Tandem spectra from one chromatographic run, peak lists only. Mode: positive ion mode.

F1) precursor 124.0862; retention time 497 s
n	mz	norm. int.
1	124.0846	100
2	124.0335	17
3	123.9637	15
4	123.0888	15

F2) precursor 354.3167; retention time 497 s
n	mz	norm. int.
1	331.3014	100
2	354.3167	84
3	117.0792	35
4	313.2923	33
5	332.3001	29
6	75.0285	28
7	105.0603	28
8	99.0640	26
9	95.0285	26
10	149.1044	25

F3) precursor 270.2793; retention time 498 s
n	mz	norm. int.
1	252.2616	100
2	192.0245	98
3	203.0624	98
4	157.1674	91
5	186.2209	91
6	200.2114	87
7	171.9906	83
8	143.0430	81
9	193.1473	80
10	252.2047	78

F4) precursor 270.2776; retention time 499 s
n	mz	norm. int.
1	270.2781	100
2	211.1093	51
3	98.0954	43
4	263.0819	41
5	178.9900	39
6	225.2157	37
7	84.0834	36
8	170.9911	35
9	172.9933	31
10	218.0717	30

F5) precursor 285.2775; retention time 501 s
n	mz	norm. int.
1	285.2755	100
2	103.0777	15
3	85.0977	11
4	274.8538	11
5	145.1290	10
6	83.0893	9
7	99.1199	9
8	89.0582	9
9	190.0603	9
10	163.1549	8

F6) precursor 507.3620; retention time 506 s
n	mz	norm. int.
1	507.3638	100
2	133.0858	23
3	505.3983	23
4	481.2694	21
5	173.1544	19
6	107.0852	18
7	505.3375	18
8	229.1497	17
9	306.8241	17
10	311.1606	17

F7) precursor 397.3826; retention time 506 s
n	mz	norm. int.
1	397.3802	100
2	161.1288	56
3	367.7564	44
4	156.9757	40
5	121.1120	36
6	158.9545	36
7	177.0961	36
8	267.0659	36
9	149.1346	35
10	191.1799	34

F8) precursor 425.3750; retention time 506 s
n	mz	norm. int.
1	285.2557	100
2	409.3374	84
3	145.0881	83
4	81.0686	82
5	235.1527	61
6	308.1347	60
7	187.1010	58
8	86.0930	56
9	166.1314	54
10	177.1619	54

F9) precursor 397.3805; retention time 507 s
n	mz	norm. int.
1	397.3814	100
2	278.0076	63
3	105.0672	34
4	299.0290	31
5	135.1153	30
6	175.1403	30
7	184.8887	30
8	118.0448	29
9	249.2460	29
10	365.1913	28

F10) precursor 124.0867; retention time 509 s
n	mz	norm. int.
1	124.0858	100
2	123.0857	16
3	123.1155	11
4	123.0603	10
5	124.0303	6

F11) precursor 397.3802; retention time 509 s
n	mz	norm. int.
1	397.3837	100
2	176.9613	38
3	147.1151	30
4	187.1827	26
5	267.1635	26
6	85.1010	25
7	247.2480	25
8	288.2856	25
9	389.2617	24
10	137.1405	23

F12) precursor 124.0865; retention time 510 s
n	mz	norm. int.
1	124.0861	100
2	102.9885	4

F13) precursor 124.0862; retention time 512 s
n	mz	norm. int.
1	124.0875	100
2	108.0563	9

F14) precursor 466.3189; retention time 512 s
n	mz	norm. int.
1	464.3549	100
2	411.3251	87
3	228.9993	85
4	181.1320	82
5	429.3110	82
6	182.1903	80
7	330.1928	76
8	206.1135	73
9	340.4029	70
10	137.1123	68

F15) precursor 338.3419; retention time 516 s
n	mz	norm. int.
1	338.3453	100
2	336.2859	37
3	91.0180	37
4	90.9763	35
5	336.1838	35
6	275.2924	34
7	303.1134	32
8	240.2313	31
9	121.1078	29
10	181.9410	29

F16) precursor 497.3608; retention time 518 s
n	mz	norm. int.
1	494.5634	100
2	495.5709	55
3	497.3553	35
4	495.3584	25
5	495.3072	20
6	231.1221	18
7	341.2691	18
8	203.1137	17
9	128.0653	17
10	103.0772	17

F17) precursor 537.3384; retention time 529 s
n	mz	norm. int.
1	537.3389	100
2	496.3787	40
3	495.3799	37
4	117.0919	33
5	535.3763	32
6	115.1118	22
7	489.7903	18
8	535.4702	18
9	175.1297	18
10	449.2873	16

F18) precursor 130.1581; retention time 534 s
n	mz	norm. int.
1	130.1605	100
2	111.0201	29
3	115.9643	16
4	93.0584	13
5	126.9697	12
6	112.8971	11
7	101.9079	9
8	97.9516	9
9	116.9717	8
10	96.0019	5

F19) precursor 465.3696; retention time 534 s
n	mz	norm. int.
1	465.3647	100
2	133.0919	29
3	149.0559	19
4	226.9642	18
5	278.8989	18
6	177.0934	18
7	449.4082	18
8	463.7007	18
9	410.0760	17
10	289.2244	17

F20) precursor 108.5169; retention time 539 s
n	mz	norm. int.
1	100.5103	100
2	108.5137	94

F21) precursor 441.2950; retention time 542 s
n	mz	norm. int.
1	439.3715	100
2	226.2043	93
3	101.0928	92
4	439.4870	89
5	235.1132	75
6	300.7884	75
7	421.3762	72
8	306.8834	71
9	328.8072	71
10	271.3059	69

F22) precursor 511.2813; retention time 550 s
n	mz	norm. int.
1	142.9372	100
2	511.2812	44
3	226.2149	31
4	509.5843	27
5	160.9461	26
6	254.2436	26
7	508.3944	24
8	508.5787	22
9	226.9943	21
10	244.2266	19

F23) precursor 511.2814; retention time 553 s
n	mz	norm. int.
1	142.9367	100
2	508.5827	70
3	511.2770	29
4	469.3294	20
5	470.3267	17
6	171.1500	12
7	486.7984	12
8	226.2102	12
9	160.9454	11
10	280.8783	11

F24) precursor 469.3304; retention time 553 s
n	mz	norm. int.
1	469.3320	100
2	329.1780	21
3	467.3829	19
4	467.3536	15
5	421.2177	13
6	172.1195	13
7	466.3818	13
8	178.9265	12
9	427.2653	12
10	449.4176	12

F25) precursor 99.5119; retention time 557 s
n	mz	norm. int.
1	99.5080	100
2	91.9743	83
3	81.2799	45

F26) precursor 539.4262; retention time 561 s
n	mz	norm. int.
1	539.4234	100
2	537.4399	35
3	469.3043	21
4	157.1328	19
5	208.1019	17
6	471.3452	17
7	537.4481	17
8	470.3498	16
9	387.8275	16
10	489.8068	15

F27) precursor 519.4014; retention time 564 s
n	mz	norm. int.
1	519.4086	100
2	263.1598	37
3	270.9694	12
4	257.0684	11
5	268.9541	10
6	298.3460	10
7	417.2171	10
8	476.4421	10
9	199.0212	10
10	264.1651	9

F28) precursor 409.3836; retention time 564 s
n	mz	norm. int.
1	137.1335	100
2	231.1999	76
3	135.1259	75
4	407.2456	72
5	124.1147	65
6	82.0742	63
7	105.0770	63
8	119.0928	62
9	149.1291	61
10	365.3369	61

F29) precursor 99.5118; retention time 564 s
n	mz	norm. int.
1	99.5102	100
2	98.9500	78

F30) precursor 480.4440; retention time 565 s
n	mz	norm. int.
1	226.2156	100
2	244.2269	52
3	245.2265	34
4	228.2232	19
5	480.4409	16
6	227.2141	16
7	123.9200	13
8	198.1958	13
9	441.1298	12
10	195.1397	12

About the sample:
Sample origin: Homo sapiens
Instrument: maXis
Study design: Forensic study of skin chemistry from swabs of volunteers' hands (fingers and palm) and of their personal objects such as phones, keys and wallets. Samples come from many healthy volunteers, analysed by LC-MS/MS.
Clinical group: healthy
Material: skin swab, index finger
Method: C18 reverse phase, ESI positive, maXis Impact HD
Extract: ethanol-water (1:1)
Dataset: Forensic study, swabs of hands and objects, 80 volunteers.
Repository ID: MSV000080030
